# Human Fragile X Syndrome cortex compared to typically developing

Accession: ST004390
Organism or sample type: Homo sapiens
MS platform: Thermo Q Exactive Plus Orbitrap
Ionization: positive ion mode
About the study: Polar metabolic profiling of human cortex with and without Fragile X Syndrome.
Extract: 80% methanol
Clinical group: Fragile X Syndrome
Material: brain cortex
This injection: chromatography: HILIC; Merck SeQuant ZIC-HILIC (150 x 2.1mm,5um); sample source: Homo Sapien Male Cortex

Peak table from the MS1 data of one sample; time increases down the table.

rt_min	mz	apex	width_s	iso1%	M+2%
11.64	690.952	4.1e5	13	-	-
11.64	670.925	4.1e5	12	-	-
11.64	735.722	3.9e5	23	-	-
11.64	651.583	3.6e5	19	-	-
11.64	651.783	3.5e5	19	-	-
11.64	735.754	3.5e5	10	-	-
11.64	814.263	3.2e5	16	-	-
11.64	691.225	3.0e5	15	-	-
11.64	876.936	2.9e5	17	-	-
11.64	690.556	2.8e5	20	-	-
11.64	651.527	2.6e5	13	-	-
11.64	673.039	2.5e5	10	-	-
11.64	844.419	2.4e5	16	-	-
11.64	786.184	2.3e5	16	-	-
11.64	712.104	2.2e5	16	-	-
11.64	690.767	1.5e5	13	-	-
11.67	735.625	5.9e5	19	-	-
11.67	651.641	5.7e5	13	-	-
11.67	735.495	4.9e5	13	-	-
11.67	712.731	4.7e5	13	-	-
11.67	735.689	4.1e5	20	-	-
11.67	651.698	3.9e5	20	-	-
11.67	786.322	3.9e5	12	-	-
11.67	760.012	3.8e5	9	-	-
11.67	814.475	3.8e5	6	-	-
11.67	786.357	3.3e5	15	-	-
11.67	633.512	3.1e5	13	-	-
11.67	844.384	2.6e5	17	-	-
11.67	844.493	2.5e5	19	-	-
11.67	712.856	2.5e5	19	-	-
11.67	911.931	2.3e5	15	-	-
11.67	844.456	1.9e5	20	-	-
11.67	786.081	1.7e5	10	-	-
11.67	690.496	1.7e5	22	-	-
11.67	341.003	1.2e5	22	-	-
11.67	673.275	1.1e5	9	-	-
11.69	670.777	6.3e5	13	-	-
11.69	651.612	4.4e5	17	-	-
11.69	786.289	3.7e5	13	-	-
11.69	991.275	2.8e5	13	-	-
11.69	786.220	2.8e5	12	-	-
11.69	691.285	2.5e5	17	-	-
11.69	715.291	2.3e5	12	-	-
11.69	671.043	2.0e5	12	-	-
11.69	814.512	1.8e5	15	-	-
11.69	712.197	1.7e5	15	-	-
11.71	814.405	2.9e5	15	-	-
11.71	651.812	2.6e5	15	-	-
11.71	715.072	2.0e5	15	-	-
11.71	712.075	1.9e5	12	-	-
11.71	693.375	1.8e5	25	-	-
11.71	651.155	1.4e5	13	-	-
11.74	760.180	3.5e5	22	-	-
11.74	759.946	3.1e5	12	-	-
11.74	672.276	1.9e5	9	-	-
11.74	988.821	1.9e5	9	-	-
11.74	673.187	1.7e5	19	-	-
11.74	693.467	1.5e5	13	-	-
11.74	671.072	1.3e5	10	-	-
11.74	164.930	1.1e5	44	-	-
11.74	653.865	1.1e5	20	-	-
11.76	715.136	2.5e5	10	-	-
11.76	653.896	2.2e5	15	-	-
11.76	715.197	1.2e5	15	-	-
11.76	712.824	1.1e5	15	-	-
11.79	693.650	1.8e5	17	-	-
11.79	769.150	1.6e5	36	-	-
11.79	759.979	1.2e5	13	-	-
11.81	189.135	4.8e5	20	-	-
11.81	146.980	3.1e5	6	-	-
11.81	659.980	1.2e5	9	-	-
11.84	690.920	2.9e5	12	-	-
11.84	933.775	2.3e5	13	-	-
11.84	933.830	1.8e5	23	-	-
11.84	693.527	1.4e5	12	-	-
11.86	670.982	1.8e5	13	-	-
11.86	203.007	1.4e5	76	-	-
11.86	330.073	6.9e4	39	-	-
11.88	988.583	1.6e5	23	-	-
11.88	142.948	1.6e5	67	-	-
11.88	183.110	8.0e4	6	-	-
11.91	712.543	1.9e5	19	-	-
11.91	760.079	1.8e5	9	-	-
11.91	933.720	1.5e5	19	-	-
11.91	148.060	7.5e4	48	-	-
11.93	714.977	1.9e5	32	-	-
11.96	650.974	2.9e5	18	-	-
11.96	988.701	9.9e4	15	-	-
11.98	933.886	1.6e5	13	-	-
11.98	670.924	1.6e5	10	-	-
11.98	651.727	1.5e5	15	-	-
11.98	612.910	9.9e4	13	-	-
12.01	612.695	1.5e5	15	-	-
12.03	735.527	1.9e5	15	-	-
12.03	523.998	1.4e5	22	-	-
12.03	779.699	9.5e4	16	-	-
12.03	83.086	6.5e4	16	-	-
12.05	933.663	1.3e5	28	-	-
12.05	779.518	1.3e5	29	-	-
12.05	258.110	7.6e4	45	-	-
12.05	158.173	6.5e4	36	-	-
12.08	933.608	1.9e5	26	-	-
12.08	612.838	1.2e5	15	-	-
12.08	735.496	9.5e4	15	-	-
12.08	779.427	8.7e4	26	-	-
12.08	252.134	7.3e4	16	-	-
12.08	113.060	4.5e4	19	-	-
12.10	651.129	2.8e5	16	-	-
12.10	769.332	1.6e5	7	-	-
12.10	660.056	1.0e5	18	-	-
12.13	604.620	1.7e5	6	-	-
12.13	651.283	9.8e4	23	105	-
12.13	704.887	9.5e4	13	-	-
12.13	201.973	5.9e4	23	-	-
12.13	286.237	5.4e4	15	-	-
12.15	157.170	6.1e5	71	-	-
12.15	161.096	7.4e4	28	-	-
12.18	714.726	2.8e5	10	-	-
12.18	604.548	1.1e5	54	-	-
12.18	934.110	8.3e4	22	-	-
12.20	670.746	1.4e5	12	-	-
12.20	933.719	1.4e5	7	-	-
12.20	487.213	1.3e5	22	-	-
12.20	712.731	1.1e5	19	-	-
12.20	769.514	9.0e4	36	-	-
12.20	183.186	8.1e4	38	-	-
12.23	659.747	2.2e5	55	-	-
12.23	769.241	1.7e5	12	-	-
12.23	735.592	1.4e5	7	-	-
12.23	712.762	1.3e5	22	-	-
12.25	650.820	1.6e5	47	-	-
12.25	712.794	7.3e4	7	-	-
12.25	325.160	6.0e4	10	-	-
12.25	144.927	5.9e4	26	-	-
12.27	659.901	1.8e5	10	-	-
12.27	988.527	1.1e5	9	-	-
12.27	988.820	1.0e5	23	-	-
12.27	100.025	6.1e4	36	-	-
12.30	714.809	2.1e5	64	-	-
12.30	735.688	1.3e5	9	-	-
12.30	670.836	1.1e5	13	-	-
12.30	275.207	5.5e4	10	-	-
12.32	814.261	9.0e4	10	-	-
12.32	176.962	4.5e4	9	-	-
12.35	705.473	1.6e5	34	-	-
12.35	779.700	1.0e5	16	-	-
12.35	157.134	7.6e4	71	-	-
12.35	316.284	5.9e4	20	-	-
12.35	179.991	5.2e4	20	-	-
12.37	714.893	2.1e5	61	-	-
12.37	933.551	9.6e4	12	117	-
12.37	210.197	6.5e4	32	-	-
12.42	691.163	8.6e4	9	-	-
12.42	109.101	5.6e4	38	-	-
12.42	146.081	5.4e4	28	-	-
12.42	102.055	4.8e4	12	-	-
12.44	712.637	1.5e5	12	-	-
12.44	612.839	1.3e5	7	-	-
12.44	704.888	1.3e5	17	-	-
12.44	715.141	9.3e4	25	-	-
12.44	152.071	6.3e4	25	-	-
12.49	215.139	1.8e5	20	-	-
12.49	884.682	1.8e5	12	-	-
12.49	769.424	1.4e5	35	-	-
12.49	200.139	6.2e4	19	-	-
12.49	212.085	5.6e4	29	-	-
12.49	159.157	5.1e4	19	-	-
12.52	705.139	3.1e5	42	-	-
12.52	650.898	2.1e5	9	-	-
12.52	650.975	2.1e5	17	-	-
12.52	690.951	1.9e5	7	-	-
12.52	612.623	9.3e4	34	-	-
12.52	197.129	8.0e4	25	-	-
12.52	108.073	6.4e4	13	-	-
12.54	705.306	3.1e5	9	-	-
12.54	218.186	2.0e5	48	-	-
12.54	714.559	1.9e5	60	-	-
12.54	651.283	1.6e5	13	-	-
12.54	779.609	1.4e5	39	-	-
12.54	690.979	6.4e4	9	-	-
12.57	705.222	3.0e5	33	-	-
12.57	214.155	2.5e5	23	-	-
12.57	659.593	1.6e5	39	-	-
12.57	760.011	1.5e5	31	-	-
12.57	933.718	1.2e5	17	-	-
12.57	355.154	1.0e5	79	-	-
12.57	933.943	1.0e5	10	-	-
12.57	267.059	7.1e4	29	-	-
12.57	256.263	6.7e4	41	-	-
12.57	276.155	6.1e4	12	-	-
12.59	714.642	3.3e5	25	-	-
12.59	254.147	2.1e5	23	-	-
12.59	210.109	2.0e5	29	-	-
12.59	659.670	1.8e5	32	-	-
12.59	443.253	1.3e5	19	-	-
12.59	276.071	9.1e4	17	-	-
12.59	360.032	7.6e4	10	-	-
12.59	779.425	7.3e4	17	-	-
12.59	198.112	7.1e4	19	-	-
12.59	214.099	6.6e4	45	-	-
12.61	144.982	5.8e5	6	-	-
12.61	191.103	5.1e5	20	-	-
12.61	304.066	2.3e5	17	-	-
12.61	367.134	2.3e5	17	-	-
12.61	705.389	2.1e5	16	-	-
12.61	651.206	1.7e5	25	-	-
12.61	793.146	1.3e5	12	-	-
12.64	215.154	5.9e5	7	-	-
12.64	148.110	1.5e5	20	-	-
12.64	183.186	1.5e5	29	-	-
12.64	604.763	1.0e5	29	-	-
12.64	243.185	9.5e4	26	-	-
12.64	101.108	8.4e4	26	-	-
12.64	337.169	6.2e4	13	-	-
12.66	344.058	5.5e5	20	14	-
12.66	358.200	4.1e5	19	16	-
12.66	714.475	2.0e5	25	-	-
12.66	933.772	1.8e5	9	-	-
12.66	112.076	1.2e5	29	-	-
12.66	147.107	1.2e5	19	-	-
12.66	366.040	1.1e5	19	-	-
12.66	147.108	1.0e5	12	-	-
12.66	315.188	1.0e5	17	-	-
12.66	167.082	9.5e4	33	-	-
12.66	670.864	9.4e4	15	-	-
12.66	786.250	8.5e4	13	-	-
12.66	141.091	5.9e4	26	-	-
12.66	194.045	5.7e4	9	-	-
12.66	258.061	5.3e4	10	-	-
12.69	705.055	2.7e5	16	-	-
12.69	204.171	1.1e5	31	-	-
12.69	185.069	1.0e5	23	-	-
12.69	303.214	8.7e4	22	-	-
12.69	286.055	8.0e4	16	-	-
12.69	193.122	5.5e4	17	-	-
12.71	191.077	4.3e5	26	-	-
12.71	779.700	9.9e4	22	-	-
12.71	768.969	8.9e4	54	-	-
12.71	604.692	8.9e4	28	-	-
12.71	231.069	6.4e4	12	-	-
12.71	72.045	6.4e4	44	-	-
12.71	80.050	4.8e4	22	-	-
12.74	131.086	6.3e5	10	-	-
12.74	704.972	1.8e5	29	-	-
12.74	209.075	1.4e5	33	-	-
12.74	988.700	1.2e5	23	-	-
12.74	226.086	7.8e4	19	-	-
12.74	779.516	6.2e4	9	-	-
12.74	659.514	6.1e4	16	-	-
12.74	215.223	6.0e4	31	-	-
12.76	659.824	2.8e5	7	-	-
12.76	250.051	1.9e5	57	-	-
12.76	604.477	1.6e5	9	-	-
12.76	271.143	1.4e5	36	-	-
12.76	712.761	9.8e4	9	-	-
12.76	212.106	7.8e4	33	-	-
12.76	118.091	4.7e4	16	-	-
12.78	651.051	2.7e5	32	-	-
12.78	660.055	1.2e5	28	-	-
12.81	215.154	5.1e5	6	-	-
12.81	255.097	3.1e5	35	-	-
12.81	933.661	1.2e5	15	-	-
12.81	933.607	9.4e4	10	-	-
12.81	94.066	8.6e4	70	-	-
12.83	124.041	8.9e4	274	-	-
12.83	428.275	6.8e4	64	-	-
12.83	102.055	5.9e4	10	-	-
12.83	103.956	5.8e4	15	-	-
12.83	83.050	4.5e4	7	-	-
12.86	779.609	8.7e4	10	-	-
12.86	179.126	7.7e4	69	-	-
12.86	188.130	5.2e4	6	-	-
12.88	988.761	1.1e5	16	-	-
12.88	152.071	5.8e4	22	-	-
12.91	109.101	5.8e4	20	-	-
12.93	769.059	1.4e5	84	-	-
12.93	612.837	8.8e4	12	-	-
12.95	988.466	7.7e4	17	-	-
12.95	111.056	6.2e4	57	-	-
12.95	129.084	4.6e4	9	-	-
12.98	76.076	5.9e4	10	-	-
12.98	179.990	5.7e4	22	-	-
12.98	251.160	5.6e4	15	-	-
13.00	612.623	8.8e4	15	-	-
13.03	760.147	1.2e5	19	-	-
13.03	149.060	5.0e4	13	-	-
13.05	138.074	2.2e5	32	-	-
13.05	705.558	1.5e5	6	-	-
13.05	988.642	1.3e5	12	-	-
13.05	714.975	1.1e5	31	-	-
13.12	136.084	7.4e4	66	-	-
13.12	241.180	6.3e4	29	-	-
13.12	105.070	6.1e4	19	-	-
13.15	670.835	1.5e5	20	-	-
13.15	704.886	5.8e4	15	-	-
13.17	175.112	4.2e5	25	-	-
13.17	712.637	1.4e5	12	-	-
13.20	279.093	1.9e5	15	-	-
13.20	114.103	1.0e5	23	-	-
13.20	371.212	9.8e4	13	-	-
13.20	292.198	7.4e4	15	-	-
13.20	604.690	7.2e4	16	-	-
13.20	235.056	6.4e4	9	-	-
13.20	241.065	5.9e4	12	-	-
13.22	386.206	3.6e5	19	14	-
13.22	213.075	9.6e4	22	-	-
13.22	349.230	9.6e4	15	-	-
13.24	157.108	1.7e5	25	-	-
13.24	933.550	1.3e5	12	-	-
13.24	210.196	5.3e4	54	-	-
13.27	197.101	6.3e5	23	9	-
13.27	179.090	1.2e5	23	-	-
13.27	659.592	9.6e4	15	-	-
13.27	219.070	7.1e4	20	-	-
13.29	219.083	2.8e5	22	-	-
13.29	238.115	1.6e5	23	-	-
13.29	884.735	1.3e5	15	-	-
13.29	988.586	1.2e5	16	-	-
13.32	260.172	6.2e5	28	12	-
13.32	769.150	1.3e5	13	-	-
13.32	933.830	1.1e5	9	-	-
13.32	933.776	1.0e5	9	-	-
13.32	651.206	9.2e4	20	-	-
13.34	252.163	9.3e4	17	-	-
13.34	130.590	8.1e4	20	-	-
13.34	933.662	7.6e4	6	121	-
13.34	650.820	7.4e4	20	-	-
13.36	714.893	9.9e4	12	-	-
13.36	660.056	6.7e4	19	-	-
13.36	201.098	3.9e4	10	-	-
13.39	122.076	5.3e5	25	-	-
13.39	175.113	3.1e5	10	-	-
13.39	112.087	1.2e5	52	-	-
13.39	175.144	7.8e4	7	-	-
13.44	884.630	6.4e4	28	-	-
13.44	769.241	5.9e4	9	-	-
13.44	127.087	4.6e4	15	-	-
13.44	159.075	4.6e4	13	-	-
13.49	150.058	4.8e4	123	-	-
13.51	203.007	1.0e5	114	-	-
13.51	130.123	4.9e4	50	-	-
13.53	988.819	9.7e4	10	-	-
13.56	714.726	1.5e5	10	-	-
13.56	240.142	4.9e4	16	-	-
13.58	164.930	9.7e4	136	-	-
13.58	86.006	4.2e4	12	-	-
13.61	659.748	8.1e4	18	-	-
13.61	148.060	4.3e4	99	-	-
13.61	176.961	4.2e4	20	-	-
13.63	714.474	7.3e4	18	-	-
13.63	115.964	4.5e4	85	-	-
13.66	704.971	5.5e4	19	-	-
13.66	177.958	4.5e4	31	-	-
13.66	612.766	4.3e4	16	-	-
13.66	172.146	3.8e4	9	-	-
13.68	670.777	1.3e5	16	-	-
13.68	769.150	6.8e4	15	-	-
13.71	650.897	7.7e4	37	-	-
13.71	884.733	5.4e4	10	-	-
13.71	161.980	5.1e4	82	-	-
13.71	238.167	4.2e4	38	-	-
13.73	201.973	5.4e4	77	-	-
13.75	118.091	5.0e4	12	-	-
13.75	222.112	4.6e4	6	-	-
13.75	182.928	4.1e4	19	-	-
13.78	139.075	4.3e4	19	-	-
13.78	186.185	4.2e4	22	-	-
13.80	691.103	1.3e5	18	-	-
13.80	769.058	6.5e4	10	-	-
13.80	251.070	4.2e4	12	-	-
13.80	144.102	3.3e4	9	-	-
13.83	325.143	4.0e4	15	-	-
13.85	220.925	1.0e5	92	-	-
13.85	242.175	4.1e4	44	-	-
13.85	389.345	4.0e4	37	-	-
13.85	109.076	3.7e4	61	-	-
13.88	173.081	3.2e4	15	-	-
13.92	105.074	4.1e4	63	-	-
13.92	98.072	3.7e4	12	-	-
13.95	933.551	9.3e4	16	-	-
13.95	255.232	4.6e4	95	-	-
13.95	160.116	2.7e4	12	-	-
13.97	933.720	1.1e5	22	-	-
13.97	650.974	5.6e4	16	-	-
13.97	126.055	4.6e4	20	-	-
13.97	118.083	4.5e4	51	-	-
13.97	198.185	4.0e4	23	-	-
13.97	149.096	3.9e4	15	-	-
14.02	99.092	4.1e4	18	-	-
14.02	420.332	4.0e4	12	-	-
14.02	160.170	3.5e4	13	-	-
14.02	134.118	3.4e4	45	-	-
14.02	186.912	3.2e4	6	-	-
14.05	159.075	9.8e4	4	-	-
14.05	216.158	6.5e4	15	-	-
14.05	85.076	4.3e4	31	-	-
14.05	222.112	4.0e4	23	-	-
14.05	139.087	4.0e4	19	-	-
14.05	164.128	3.9e4	22	-	-
14.05	243.185	3.8e4	12	-	-
